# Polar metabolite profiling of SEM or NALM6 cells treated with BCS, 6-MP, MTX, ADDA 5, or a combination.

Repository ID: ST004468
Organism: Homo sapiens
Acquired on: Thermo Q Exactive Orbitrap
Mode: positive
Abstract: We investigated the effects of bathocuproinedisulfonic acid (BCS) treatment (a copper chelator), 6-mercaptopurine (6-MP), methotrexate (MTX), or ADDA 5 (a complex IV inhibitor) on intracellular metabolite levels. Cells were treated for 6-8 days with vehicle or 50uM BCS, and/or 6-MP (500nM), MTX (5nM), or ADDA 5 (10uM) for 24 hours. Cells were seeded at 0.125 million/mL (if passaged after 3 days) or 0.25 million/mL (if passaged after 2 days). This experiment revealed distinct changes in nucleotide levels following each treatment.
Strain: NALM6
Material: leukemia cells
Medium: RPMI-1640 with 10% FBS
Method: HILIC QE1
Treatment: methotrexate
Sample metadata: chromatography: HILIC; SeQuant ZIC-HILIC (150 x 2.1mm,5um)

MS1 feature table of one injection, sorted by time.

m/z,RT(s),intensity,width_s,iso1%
160.060,411,2.0e5,58,-
279.118,411,1.8e5,34,-
146.081,411,1.7e5,42,-
334.112,411,1.5e5,59,-
329.097,411,1.2e5,53,-
255.060,411,1.2e5,19,-
151.050,411,1.2e5,68,-
97.039,411,1.1e5,11,-
113.034,411,8.6e4,19,-
187.071,412,9.4e5,26,-
72.068,412,6.3e5,45,-
163.097,412,2.6e5,16,-
315.081,412,2.5e5,74,-
353.043,412,1.7e5,22,-
537.190,412,1.1e5,43,-
303.049,412,1.0e5,16,-
124.123,414,6.9e5,13,-
326.088,414,3.2e5,21,-
298.093,414,3.1e5,14,-
463.118,414,2.8e5,22,-
292.065,414,2.6e5,16,-
348.092,414,2.5e5,31,-
354.083,414,2.4e5,22,-
150.066,414,2.3e5,24,-
395.054,414,2.2e5,21,-
746.603,414,2.2e5,55,-
734.567,414,2.1e5,53,-
374.118,414,2.0e5,58,-
99.068,414,2.0e5,13,-
320.097,414,1.9e5,30,-
331.044,414,1.9e5,16,-
184.073,414,1.8e5,42,-
200.183,414,1.6e5,27,-
404.129,414,1.5e5,71,-
195.037,414,1.4e5,14,-
152.070,414,1.3e5,18,-
84.055,414,1.3e5,29,-
305.001,414,1.3e5,10,-
338.156,414,1.3e5,53,-
680.478,414,1.2e5,21,-
304.102,414,1.1e5,13,-
663.451,414,9.9e4,13,-
445.176,414,9.6e4,32,-
168.076,415,3.4e5,69,-
305.133,415,1.8e5,22,-
368.108,415,1.5e5,48,-
264.071,417,3.6e5,61,-
254.107,417,2.8e5,64,-
209.003,417,2.5e5,26,-
285.071,417,1.9e5,48,-
202.180,417,1.2e5,37,-
176.055,417,1.2e5,22,-
417.075,417,9.2e4,16,-
164.081,417,8.9e4,16,-
271.092,419,5.5e5,24,-
380.118,419,1.5e5,76,-
323.079,419,1.0e5,29,-
364.123,419,9.9e4,32,-
335.107,419,9.1e4,11,-
502.242,419,8.6e4,8,-
389.118,419,8.3e4,24,-
172.060,420,7.2e5,34,-
377.118,420,6.3e5,22,-
666.131,420,4.0e5,19,-
380.167,420,3.7e5,80,-
444.379,420,2.9e5,149,-
506.256,420,2.8e5,75,-
410.082,420,2.5e5,27,-
227.102,420,1.9e5,50,-
280.102,420,1.9e5,56,-
262.103,420,1.7e5,29,-
219.056,420,1.5e5,77,-
548.228,420,1.5e5,42,-
373.123,420,1.4e5,43,-
322.113,420,1.3e5,47,-
303.118,420,1.1e5,39,-
128.070,420,1.0e5,37,-
362.107,422,1.9e5,95,-
356.108,422,1.2e5,59,-
332.108,422,1.2e5,18,-
428.384,422,1.1e5,27,-
235.092,424,3.4e5,47,-
237.107,424,1.9e5,24,-
181.008,424,1.2e5,24,-
330.336,424,9.9e4,18,-
354.227,424,9.6e4,13,-
170.044,424,8.5e4,8,-
272.087,425,6.6e5,21,-
248.123,425,1.9e5,50,-
180.086,425,1.6e5,61,-
203.062,425,1.5e5,13,-
418.144,425,1.2e5,29,-
157.133,425,7.3e4,14,-
202.034,427,5.2e5,31,-
124.102,428,1.1e5,21,-
206.055,428,1.1e5,16,-
229.199,428,7.4e4,18,-
170.117,428,7.3e4,11,-
319.124,430,3.4e5,19,-
224.066,430,3.1e5,18,-
349.076,430,2.1e5,26,-
294.069,430,1.6e5,14,-
359.071,432,9.5e5,24,16
73.076,432,2.2e5,24,-
302.097,432,1.5e5,61,-
344.058,432,1.5e5,55,-
513.145,432,1.5e5,24,-
87.055,432,1.1e5,10,-
360.091,432,1.1e5,32,-
246.108,432,1.0e5,11,-
680.478,432,1.0e5,23,-
124.051,433,2.8e5,23,-
243.061,433,1.4e5,18,-
381.038,433,1.3e5,27,-
182.044,433,1.1e5,64,-
304.066,435,9.1e5,29,13
381.053,435,2.4e5,11,-
391.134,435,1.5e5,37,-
401.213,435,1.2e5,18,-
174.127,435,1.2e5,8,-
234.076,435,1.1e5,24,-
366.102,435,9.5e4,16,-
121.076,435,9.0e4,18,-
663.451,435,8.5e4,11,-
163.071,435,7.7e4,6,-
147.091,436,1.2e5,19,-
101.066,436,1.1e5,16,-
258.079,436,9.4e4,23,-
72.081,436,9.2e4,10,-
147.076,438,3.5e5,24,-
345.103,438,1.2e5,18,-
249.079,438,9.6e4,8,-
178.159,438,8.9e4,13,-
150.076,440,2.9e5,35,-
261.071,440,2.2e5,45,-
314.097,440,2.1e5,14,-
204.050,440,2.1e5,23,-
338.071,440,1.8e5,10,-
214.090,440,1.7e5,42,-
228.061,440,1.5e5,35,-
321.128,440,1.3e5,64,-
378.102,440,1.3e5,60,-
334.075,440,1.2e5,19,-
337.030,440,1.1e5,26,-
174.087,440,8.4e4,16,-
242.113,440,7.4e4,11,-
238.092,441,1.0e6,31,9
319.076,441,7.7e5,23,17
194.066,441,7.2e5,27,-
338.098,441,5.6e5,21,-
263.087,441,5.1e5,24,-
208.081,441,5.0e5,39,-
392.118,441,3.9e5,27,-
316.064,441,3.0e5,19,-
188.055,441,2.9e5,31,-
274.091,441,2.6e5,23,-
214.032,441,2.2e5,24,-
253.118,441,1.9e5,47,-
349.123,441,1.9e5,26,-
288.070,441,1.6e5,45,-
239.138,441,1.4e5,77,-
290.240,441,1.2e5,50,-
322.112,441,1.1e5,13,-
344.108,441,1.0e5,16,-
333.129,441,9.9e4,10,-
176.055,441,9.4e4,10,-
317.047,441,9.3e4,11,-
255.108,441,9.2e4,10,-
286.055,441,9.0e4,21,-
428.075,441,8.7e4,11,-
298.053,441,8.3e4,11,-
289.054,441,7.4e4,13,-
220.081,443,5.5e5,98,-
366.132,443,3.0e5,11,-
332.145,443,1.4e5,27,-
352.123,443,1.4e5,71,-
385.134,443,1.3e5,19,-
375.198,443,1.2e5,19,-
176.091,443,1.1e5,24,-
144.029,443,1.0e5,26,-
110.071,443,1.0e5,11,-
99.068,443,9.3e4,10,-
206.102,444,5.3e5,27,-
156.138,444,1.0e5,16,-
456.070,446,2.1e5,29,-
213.098,446,1.9e5,90,-
412.116,448,9.1e5,10,16
147.028,448,4.4e5,29,-
232.042,448,2.7e5,26,-
310.111,448,2.5e5,29,-
411.120,448,2.3e5,10,-
209.076,448,1.6e5,19,-
340.077,448,1.5e5,13,-
431.093,448,1.1e5,16,-
174.039,449,6.0e5,19,-
206.066,449,1.8e5,58,-
74.060,451,6.5e5,24,-
408.113,451,3.1e5,35,-
170.044,451,2.5e5,15,-
432.124,451,2.1e5,11,-
402.114,451,2.1e5,23,-
143.056,451,1.8e5,11,-
195.061,451,1.8e5,18,-
364.134,451,1.7e5,26,-
332.095,451,1.7e5,13,-
205.081,451,1.6e5,47,-
450.047,451,1.5e5,11,-
294.100,451,1.4e5,23,-
226.083,451,1.4e5,18,-
299.086,451,1.4e5,19,-
300.069,451,1.3e5,29,-
124.073,451,1.3e5,56,-
337.087,451,1.2e5,15,-
294.109,451,9.7e4,6,-
197.055,453,5.0e5,11,-
208.045,453,3.6e5,16,-
78.067,453,2.8e5,15,-
181.037,453,1.5e5,16,-
240.107,453,1.3e5,27,-
338.049,454,1.1e6,13,-
340.046,454,9.2e5,13,-
446.053,454,8.5e5,8,-
319.063,454,8.0e5,13,-
225.047,454,7.0e5,21,-
444.056,454,6.9e5,8,-
336.052,454,6.0e5,11,-
499.055,454,5.7e5,10,-
448.049,454,5.2e5,6,-
719.056,454,5.2e5,11,-
497.058,454,4.8e5,10,-
179.040,454,4.5e5,13,-
177.043,454,4.5e5,15,-
305.097,454,4.0e5,18,-
199.060,454,3.8e5,10,-
342.043,454,3.7e5,13,-
501.053,454,3.6e5,8,-
132.081,454,3.5e5,13,-
285.046,454,3.2e5,15,-
283.049,454,2.8e5,10,-
257.999,454,2.8e5,14,-
258.132,454,2.7e5,13,-
287.043,454,2.4e5,10,-
707.074,454,2.4e5,13,-
197.044,454,1.8e5,11,-
389.055,454,1.6e5,8,-
499.215,454,1.6e5,13,-
395.047,454,1.4e5,11,-
181.049,454,1.4e5,8,-
290.098,454,1.3e5,50,-
174.127,454,1.2e5,13,-
179.044,454,1.1e5,24,-
267.083,454,8.1e4,16,-
133.073,456,9.5e5,14,-
296.097,456,8.3e5,13,-
114.055,456,7.7e5,21,-
259.107,456,5.2e5,18,-
124.999,456,5.1e5,14,-
123.079,456,4.4e5,21,-
107.065,456,4.0e5,15,-
391.052,456,3.6e5,11,-
141.999,456,3.5e5,21,-
393.050,456,3.3e5,11,-
143.045,456,2.9e5,23,-
297.134,456,2.9e5,93,-
275.075,456,2.8e5,15,-
314.107,456,2.7e5,15,-
135.095,456,2.5e5,13,-
149.034,456,2.3e5,19,-
442.059,456,2.0e5,8,-
721.053,456,1.8e5,11,-
328.109,456,1.8e5,125,-
261.060,456,1.6e5,18,-
98.984,456,1.4e5,11,-
111.019,456,1.3e5,14,-
200.183,456,1.3e5,29,-
270.147,456,1.3e5,26,-
213.159,456,1.0e5,15,-
221.076,456,1.0e5,16,-
160.097,456,1.0e5,13,-
72.081,456,9.3e4,13,-
169.097,456,7.8e4,6,-
124.080,457,9.3e5,10,-
124.124,457,4.5e5,14,-
124.094,457,4.5e5,13,-
141.029,457,1.0e5,21,-
97.039,457,9.6e4,26,-
91.724,457,9.0e4,53,-
163.097,457,8.4e4,18,-
258.124,459,9.7e5,18,-
258.121,459,7.9e5,19,-
132.082,459,3.6e5,19,-
121.039,459,1.8e5,18,-
432.143,461,1.8e5,16,-
251.123,461,1.6e5,21,-
358.114,461,1.4e5,8,-
204.063,461,1.2e5,14,-
522.250,461,1.1e5,24,-
405.208,461,9.7e4,16,-
280.091,462,1.0e6,21,-
124.093,462,7.3e5,26,-
284.106,462,2.3e5,19,-
244.093,462,1.6e5,32,-
476.140,462,1.3e5,13,-
178.122,462,1.2e5,34,-
323.094,464,6.1e5,16,-
386.162,464,1.9e5,21,-
412.389,464,1.2e5,19,-
131.085,464,1.0e5,16,-
503.229,465,1.4e5,23,-
378.169,465,1.2e5,14,-
215.054,465,9.9e4,19,-
334.124,467,6.7e5,14,-
113.034,467,5.5e5,14,-
293.086,467,3.4e5,18,-
362.083,467,2.3e5,14,-
383.011,467,2.1e5,11,-
179.081,467,1.6e5,48,-
211.018,467,1.4e5,14,-
156.048,467,1.2e5,6,-
159.051,467,1.1e5,23,-
322.113,467,1.1e5,21,-
373.123,467,1.0e5,18,-
164.082,467,8.5e4,14,-
122.084,467,8.3e4,14,-
166.071,469,8.9e5,19,-
94.062,469,8.1e5,16,-
173.055,469,6.7e5,10,-
390.059,469,3.5e5,10,-
290.086,469,2.5e5,18,-
355.067,469,2.0e5,23,-
213.047,469,1.8e5,13,-
223.092,469,1.5e5,19,-
112.075,469,1.3e5,21,-
316.064,469,1.3e5,8,-
202.180,469,9.9e4,24,-
272.087,469,8.4e4,13,-
430.108,470,6.3e5,13,20
157.060,470,5.8e5,21,-
75.055,470,5.4e5,230,-
226.180,470,4.9e5,137,-
419.081,470,4.4e5,16,-
444.379,470,4.1e5,18,-
189.196,470,3.2e5,21,-
306.081,470,3.1e5,35,-
433.108,470,2.9e5,42,-
438.220,470,2.9e5,29,-
205.191,470,2.5e5,34,-
195.122,470,2.4e5,35,-
379.086,470,2.2e5,14,-
244.190,470,2.1e5,114,-
228.110,470,2.0e5,14,-
461.358,470,2.0e5,19,-
122.071,470,1.9e5,109,-
410.373,470,1.9e5,21,-
267.118,470,1.8e5,40,-
403.097,470,1.7e5,51,-
428.384,470,1.7e5,18,-
411.049,470,1.6e5,16,-
445.977,470,1.5e5,24,-
249.118,470,1.4e5,13,-
239.148,470,1.4e5,19,-
72.081,470,1.3e5,18,-
119.045,470,1.3e5,13,-
436.222,470,1.2e5,8,-
160.060,470,1.1e5,16,-
452.245,470,1.1e5,16,-
184.180,470,1.1e5,22,-
143.081,470,1.1e5,27,-
112.087,470,1.0e5,27,-
352.320,470,1.0e5,21,-
357.092,470,9.7e4,21,-
240.050,470,9.1e4,11,-
207.097,472,1.7e5,32,-
204.050,472,1.3e5,22,-
459.073,472,1.1e5,8,-
537.190,472,9.3e4,14,-
199.144,472,8.9e4,24,-
89.071,473,9.6e4,29,-
272.076,473,9.4e4,8,-
147.068,475,4.6e5,29,-
582.988,475,1.7e5,22,-
337.135,475,1.3e5,10,-
548.227,475,1.2e5,35,-
356.167,475,1.1e5,29,-
167.154,475,1.1e5,16,-
222.060,475,1.0e5,18,-
283.078,475,1.0e5,26,-
214.180,475,9.7e4,19,-
164.143,475,9.3e4,8,-
338.156,475,9.1e4,24,-
706.009,477,4.3e5,14,30
686.097,477,3.6e5,11,-
73.790,477,3.2e5,8,-
73.789,477,2.3e5,11,-
391.134,477,1.6e5,38,-
274.055,477,1.4e5,27,-
542.067,477,1.3e5,16,-
139.086,477,1.1e5,24,-
362.157,477,1.0e5,18,-
237.163,477,1.0e5,11,-
